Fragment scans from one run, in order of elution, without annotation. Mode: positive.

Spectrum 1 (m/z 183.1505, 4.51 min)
Tall [>25%]: 183.153, 159.972, 113.957, 156.130, 97.098, 165.089, 131.979, 127.062 | Medium [5-25%]: 167.144, 177.979, 141.929

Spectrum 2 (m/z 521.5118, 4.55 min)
Tall [>25%]: 337.109 | Medium [5-25%]: 275.054, 252.963, 480.996, 267.048, 321.928, 362.944, 246.959, 261.122, 361.927, 507.893, 331.056, 95.016, 247.093, 321.124, 413.891, 474.928, 296.935, 302.050, 377.110, 453.930, 451.972, 315.137, 225.017, 250.903, 429.950, 433.914, 505.081, 503.134 | Short [<5%]: 337.031

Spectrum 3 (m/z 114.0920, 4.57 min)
Tall [>25%]: 114.063, 114.092

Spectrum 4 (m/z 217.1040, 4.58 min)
Tall [>25%]: 105.036, 215.019 | Medium [5-25%]: 160.993, 195.044, 204.063, 105.011, 105.118, 179.014 | Short [<5%]: 149.967

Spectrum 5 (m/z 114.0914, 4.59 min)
Tall [>25%]: 114.093, 114.063

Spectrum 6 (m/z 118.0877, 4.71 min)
Tall [>25%]: 118.085 | Medium [5-25%]: 118.053, 117.110

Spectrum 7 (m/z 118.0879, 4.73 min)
Tall [>25%]: 118.088 | Medium [5-25%]: 91.049

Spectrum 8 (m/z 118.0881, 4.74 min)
Tall [>25%]: 118.086 | Medium [5-25%]: 118.058, 118.041

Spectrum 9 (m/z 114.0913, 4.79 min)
Tall [>25%]: 114.092 | Short [<5%]: 104.504

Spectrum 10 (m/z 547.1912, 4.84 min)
Tall [>25%]: 337.103 | Medium [5-25%]: 338.106, 339.114 | Short [<5%]: 233.081, 234.072, 233.061, 338.064, 353.196, 267.046, 307.105, 346.238, 365.142

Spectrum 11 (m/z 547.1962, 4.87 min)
Tall [>25%]: 337.104, 338.104 | Medium [5-25%]: 233.082 | Short [<5%]: 339.114, 337.003, 336.967, 219.111, 319.922, 338.024, 277.935

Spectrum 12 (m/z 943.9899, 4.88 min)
Tall [>25%]: 943.995 | Medium [5-25%]: 776.648, 368.450, 211.062, 411.071, 923.135, 495.996, 922.990, 925.108, 397.183, 675.058, 416.878, 739.163, 925.291 | Short [<5%]: 902.010, 563.167, 918.552, 623.209, 407.027, 628.872, 553.211, 928.256, 228.200, 663.365, 337.080, 932.947, 941.611

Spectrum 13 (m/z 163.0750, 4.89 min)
Tall [>25%]: 163.078, 105.038 | Medium [5-25%]: 107.182

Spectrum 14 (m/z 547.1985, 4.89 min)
Tall [>25%]: 337.105 | Medium [5-25%]: 338.107, 233.076 | Short [<5%]: 339.114, 365.129, 336.997, 171.011, 336.932, 247.942

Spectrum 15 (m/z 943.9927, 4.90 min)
Tall [>25%]: 943.986 | Medium [5-25%]: 339.220, 197.042, 298.881, 600.295, 446.104, 595.044, 551.233, 821.939, 365.115, 663.363, 779.222, 415.820, 635.008, 941.162, 481.320, 238.915, 626.256 | Short [<5%]: 328.190, 233.094, 901.982, 772.621

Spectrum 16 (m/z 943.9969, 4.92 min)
Tall [>25%]: 943.988 | Medium [5-25%]: 175.100, 425.485, 305.020, 307.988, 463.265, 564.156, 658.872, 337.090, 661.319, 911.557, 407.103, 645.184, 629.381, 663.344, 520.949, 471.017, 210.028, 483.154, 744.827 | Short [<5%]: 584.244, 922.986, 248.992

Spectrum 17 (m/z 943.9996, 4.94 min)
Tall [>25%]: 532.236, 502.151, 233.073, 584.101, 385.120, 365.131, 388.928, 576.884, 631.196, 773.255, 509.053, 663.366, 500.173, 366.087, 196.850, 741.208, 392.932, 516.916, 842.962, 665.118, 708.822, 867.122, 84.906, 770.306, 663.315 | Medium [5-25%]: 430.967, 149.193

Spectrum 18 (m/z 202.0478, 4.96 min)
Tall [>25%]: 202.048 | Medium [5-25%]: 155.111, 199.052, 132.102, 83.078, 145.020 | Short [<5%]: 151.951

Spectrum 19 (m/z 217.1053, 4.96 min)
Tall [>25%]: 105.037, 217.108, 214.996, 106.041 | Medium [5-25%]: 111.049, 198.131, 197.008, 179.010, 215.028, 214.962

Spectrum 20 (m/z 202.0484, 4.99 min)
Tall [>25%]: 202.049 | Medium [5-25%]: 185.099, 180.100, 167.109

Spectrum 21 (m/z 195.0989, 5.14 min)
Tall [>25%]: 135.115, 105.030, 155.051

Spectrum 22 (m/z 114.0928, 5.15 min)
Tall [>25%]: 114.093 | Medium [5-25%]: 113.936, 113.966

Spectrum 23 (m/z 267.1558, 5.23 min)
Tall [>25%]: 197.014, 244.087, 191.140, 215.023, 143.086, 249.254, 265.148, 243.978, 199.030, 221.005

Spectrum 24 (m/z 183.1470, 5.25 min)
Tall [>25%]: 156.140, 99.044, 159.979 | Medium [5-25%]: 97.971, 165.094, 141.951, 147.107

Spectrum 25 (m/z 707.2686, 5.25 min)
Tall [>25%]: 365.132, 366.143 | Medium [5-25%]: 337.109, 365.073, 366.117, 338.096, 395.049, 364.970, 393.096, 367.149, 407.063, 394.904, 337.031, 415.076, 607.302 | Short [<5%]: 371.038, 429.237, 357.178, 395.078, 199.063, 300.948, 409.027, 644.016, 660.964, 333.242, 633.184, 369.165, 366.057, 705.161

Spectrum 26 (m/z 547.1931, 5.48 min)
Tall [>25%]: 337.106 | Medium [5-25%]: 338.111, 337.041, 233.079, 233.053, 339.109 | Short [<5%]: 229.916, 359.154, 233.011, 173.073, 236.056, 336.752, 365.135, 365.160, 197.008, 349.206, 375.079, 267.109

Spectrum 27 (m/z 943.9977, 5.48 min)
Tall [>25%]: 943.991 | Medium [5-25%]: 339.180, 362.851, 801.066, 371.196, 480.492, 381.259, 650.136, 294.941, 739.049, 530.148, 941.743, 448.323, 463.205, 618.913, 559.988, 337.109

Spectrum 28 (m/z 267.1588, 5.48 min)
Tall [>25%]: 267.159 | Medium [5-25%]: 251.200, 135.114, 155.109, 247.232, 259.026, 245.070, 123.039

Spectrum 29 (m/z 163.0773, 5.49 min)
Tall [>25%]: 105.033 | Medium [5-25%]: 76.946

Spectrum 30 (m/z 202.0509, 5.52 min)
Tall [>25%]: 190.043

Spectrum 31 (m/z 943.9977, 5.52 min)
Tall [>25%]: 631.261, 335.156, 477.041, 373.075, 465.086, 324.154, 659.279, 365.128, 571.233, 660.280, 285.018, 163.066, 275.016, 337.105, 665.307, 906.233, 217.056, 663.012 | Medium [5-25%]: 381.117, 421.275, 632.268, 267.081, 940.602, 432.095, 455.128, 623.023, 716.982, 633.228, 583.086, 814.241, 362.725, 939.314, 436.178

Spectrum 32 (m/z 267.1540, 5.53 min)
Tall [>25%]: 267.158 | Medium [5-25%]: 133.086, 251.206, 169.159, 245.047, 187.147

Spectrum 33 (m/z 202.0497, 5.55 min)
Tall [>25%]: 202.046 | Short [<5%]: 190.061

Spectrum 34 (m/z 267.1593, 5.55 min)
Tall [>25%]: 267.156, 251.207 | Medium [5-25%]: 249.163, 109.107, 192.178, 95.074, 223.213, 221.130, 233.069 | Short [<5%]: 107.076

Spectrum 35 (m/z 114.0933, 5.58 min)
Tall [>25%]: 114.093 | Medium [5-25%]: 75.022

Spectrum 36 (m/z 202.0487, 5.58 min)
Tall [>25%]: 183.130, 157.012, 159.961, 141.086

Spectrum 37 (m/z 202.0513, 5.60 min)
Tall [>25%]: 202.049 | Medium [5-25%]: 82.024, 184.126, 95.086 | Short [<5%]: 183.078, 184.204

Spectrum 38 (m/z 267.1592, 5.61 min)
Tall [>25%]: 267.162 | Medium [5-25%]: 263.089, 193.203, 249.081, 248.246, 99.077, 231.033, 249.142

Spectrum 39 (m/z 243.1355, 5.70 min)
Tall [>25%]: 177.987, 237.054, 226.216, 225.225, 136.122, 201.216, 93.072, 100.046, 227.074 | Medium [5-25%]: 128.018

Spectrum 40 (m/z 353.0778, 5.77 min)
Tall [>25%]: 351.126, 211.095, 331.271, 351.214, 83.085, 312.035, 312.300, 239.099, 297.156, 314.296, 230.141, 181.040, 233.073, 332.300, 316.368 | Medium [5-25%]: 232.097, 314.806, 315.313

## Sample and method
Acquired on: maXis
Method: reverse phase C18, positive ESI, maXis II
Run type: blank
Study: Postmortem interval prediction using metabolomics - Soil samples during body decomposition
